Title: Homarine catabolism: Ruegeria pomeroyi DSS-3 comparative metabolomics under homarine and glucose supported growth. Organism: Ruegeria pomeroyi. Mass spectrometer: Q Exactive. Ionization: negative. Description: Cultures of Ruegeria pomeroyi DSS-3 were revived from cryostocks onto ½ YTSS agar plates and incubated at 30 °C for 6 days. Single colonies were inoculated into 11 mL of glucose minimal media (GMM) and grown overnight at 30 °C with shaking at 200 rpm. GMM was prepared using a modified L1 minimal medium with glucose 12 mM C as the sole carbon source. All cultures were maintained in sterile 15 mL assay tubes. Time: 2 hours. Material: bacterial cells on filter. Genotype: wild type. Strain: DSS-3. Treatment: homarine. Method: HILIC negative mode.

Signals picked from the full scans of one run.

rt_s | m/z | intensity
1068 | 92.024 | 4.7e5
1068 | 122.035 | 4.2e5
1080 | 80.964 | 5.1e5
1087 | 132.056 | 6.0e5
1087 | 91.029 | 5.3e5
1095 | 81.045 | 4.7e5
1096 | 74.993 | 5.1e5
1106 | 83.024 | 8.4e5
1109 | 80.964 | 5.0e5
1110 | 81.045 | 4.0e5
1112 | 90.970 | 7.0e5
1119 | 112.984 | 4.2e5
1123 | 91.029 | 4.6e5
1124 | 83.024 | 1.0e6
1136 | 74.993 | 5.3e5
1139 | 83.024 | 1.2e6
1140 | 80.964 | 4.2e5
1144 | 81.045 | 4.7e5
1151 | 83.024 | 1.2e6
1151 | 132.056 | 7.8e5
1151 | 81.045 | 4.7e5
1151 | 122.035 | 3.9e5
1176 | 83.024 | 9.7e5
1178 | 80.964 | 4.8e5
1181 | 83.024 | 6.6e5
1187 | 74.993 | 5.2e5
1195 | 83.024 | 1.1e6
1195 | 91.029 | 6.2e5
1203 | 83.024 | 1.2e6
1203 | 74.993 | 4.9e5
1203 | 82.029 | 4.5e5
1207 | 80.964 | 8.4e5
1208 | 90.970 | 7.6e5
1208 | 74.993 | 5.6e5
1210 | 112.984 | 4.1e5
1216 | 132.056 | 1.1e6
1219 | 74.993 | 5.1e5
1220 | 91.029 | 7.6e5
1220 | 81.045 | 5.8e5
1220 | 82.029 | 5.6e5
1221 | 61.987 | 9.1e5
1221 | 80.964 | 6.0e5
1227 | 68.013 | 7.0e5
1227 | 82.029 | 4.4e5
1232 | 74.993 | 5.6e5
1232 | 183.112 | 3.9e5
1241 | 136.051 | 7.9e5
1241 | 92.024 | 6.7e5
1241 | 82.029 | 6.6e5
1241 | 122.035 | 6.4e5
1241 | 134.035 | 5.2e5
1241 | 66.009 | 4.6e5
1241 | 95.024 | 4.4e5
1241 | 124.051 | 3.9e5
1249 | 91.029 | 9.0e5
1255 | 74.993 | 5.6e5
1262 | 91.029 | 7.4e5
1265 | 80.964 | 4.3e5
1275 | 82.029 | 5.3e5
1276 | 74.993 | 5.8e5
1279 | 90.970 | 8.1e5
1279 | 80.964 | 6.3e5
1286 | 80.964 | 5.8e5
1288 | 92.024 | 5.8e5
1289 | 132.056 | 9.1e5
1289 | 91.029 | 7.5e5
1289 | 136.051 | 6.0e5
1289 | 81.045 | 5.0e5
1289 | 122.035 | 4.7e5
1289 | 131.035 | 4.0e5
1300 | 74.993 | 5.6e5
1309 | 81.045 | 4.8e5
1315 | 91.029 | 7.6e5
1315 | 81.045 | 4.4e5
1317 | 74.993 | 5.8e5
1318 | 80.964 | 4.1e5
1326 | 82.029 | 6.0e5
1331 | 91.029 | 8.8e5
1331 | 148.051 | 5.7e5
1331 | 81.045 | 4.7e5
1332 | 74.993 | 5.7e5
1338 | 81.045 | 4.7e5
1352 | 122.035 | 4.5e5
1356 | 82.029 | 4.8e5
1356 | 81.045 | 4.5e5
1359 | 74.993 | 6.0e5
1362 | 90.970 | 8.3e5
1364 | 82.029 | 5.9e5
1365 | 134.035 | 5.7e5
1370 | 90.970 | 9.8e5
1371 | 132.056 | 9.6e5
1376 | 92.024 | 6.7e5
1376 | 81.045 | 5.5e5
1376 | 98.024 | 4.9e5
1380 | 80.964 | 5.5e5
1382 | 90.970 | 1.2e6
1383 | 86.024 | 5.2e5
1384 | 136.051 | 9.1e5
1384 | 110.035 | 4.3e5
1389 | 98.024 | 6.7e5
1390 | 107.024 | 6.9e5
1393 | 134.035 | 7.9e5
1395 | 105.045 | 5.3e5
1395 | 74.993 | 9.5e5
1395 | 81.045 | 6.7e5
1395 | 94.992 | 6.1e5
1396 | 90.970 | 1.3e6
1396 | 66.009 | 7.2e5
1396 | 80.964 | 6.1e5
1397 | 131.035 | 5.2e5
1398 | 93.008 | 5.8e5
1398 | 111.019 | 5.3e5
1400 | 82.029 | 1.2e6
1400 | 65.013 | 9.6e5
1403 | 61.987 | 7.1e5
1404 | 107.024 | 1.2e6
1406 | 90.970 | 1.3e6
1406 | 105.045 | 7.2e5
1406 | 75.008 | 6.4e5
1408 | 80.964 | 6.3e5
1409 | 86.024 | 1.3e6
1409 | 97.040 | 8.4e5
1410 | 65.013 | 1.7e6
1410 | 66.009 | 1.4e6
1410 | 113.034 | 8.7e5
1410 | 119.024 | 7.5e5
1410 | 157.051 | 4.1e5
1411 | 125.035 | 1.4e6
1411 | 74.024 | 9.2e5
1411 | 81.045 | 9.1e5
1411 | 72.992 | 6.0e5
1415 | 61.987 | 7.5e5
1416 | 65.013 | 1.5e6
1416 | 125.035 | 1.3e6
1416 | 97.040 | 9.4e5
1419 | 113.035 | 9.5e5
1419 | 61.987 | 8.9e5
1420 | 125.035 | 1.3e6
1420 | 74.993 | 9.0e5
1421 | 86.024 | 1.4e6
1421 | 75.008 | 8.8e5
1422 | 65.997 | 1.3e6
1422 | 97.040 | 1.0e6
1422 | 130.040 | 5.9e5
1422 | 111.055 | 5.3e5
1423 | 80.964 | 8.3e5
1424 | 99.019 | 1.2e6
1425 | 74.024 | 1.1e6
1426 | 93.008 | 9.6e5
1427 | 132.056 | 1.7e6
1427 | 96.008 | 1.0e6
1427 | 81.045 | 9.1e5
1427 | 61.987 | 9.1e5
1427 | 130.040 | 6.5e5
1428 | 107.035 | 2.3e6
1428 | 65.997 | 1.5e6
1428 | 66.009 | 1.5e6
1428 | 145.051 | 1.3e6
1428 | 76.987 | 1.3e6
1428 | 131.035 | 6.3e5
1428 | 189.078 | 4.9e5
1428 | 159.067 | 4.7e5
1428 | 171.067 | 3.9e5
1429 | 106.040 | 7.9e6
1429 | 163.062 | 1.2e6
1429 | 110.035 | 1.1e6
1429 | 124.051 | 1.0e6
1429 | 72.992 | 8.5e5
1429 | 120.056 | 8.0e5
1429 | 133.051 | 5.9e5
1429 | 110.043 | 5.4e5
1430 | 97.040 | 1.0e6
1430 | 80.964 | 8.3e5
1432 | 123.019 | 7.6e5
1433 | 82.029 | 2.1e6
1433 | 162.066 | 6.4e5
1434 | 86.024 | 1.7e6
1434 | 105.045 | 9.7e5
1434 | 118.040 | 7.6e5
1434 | 205.073 | 4.2e5
1437 | 73.016 | 1.2e6
1437 | 124.051 | 9.4e5
1438 | 74.024 | 1.4e6
1438 | 113.035 | 1.3e6
1439 | 81.045 | 1.0e6
1440 | 99.019 | 1.6e6
1440 | 96.008 | 1.5e6
1440 | 97.040 | 1.3e6
1440 | 73.016 | 1.3e6
1440 | 94.992 | 7.1e5
1440 | 74.024 | 1.6e6
1440 | 100.003 | 7.1e5
1441 | 110.035 | 1.1e6
1442 | 137.035 | 1.4e6
1442 | 93.008 | 1.1e6
1442 | 74.993 | 8.5e5
1442 | 173.046 | 4.4e5
1442 | 202.073 | 3.9e5
1443 | 136.051 | 3.5e6
1443 | 148.051 | 2.5e6
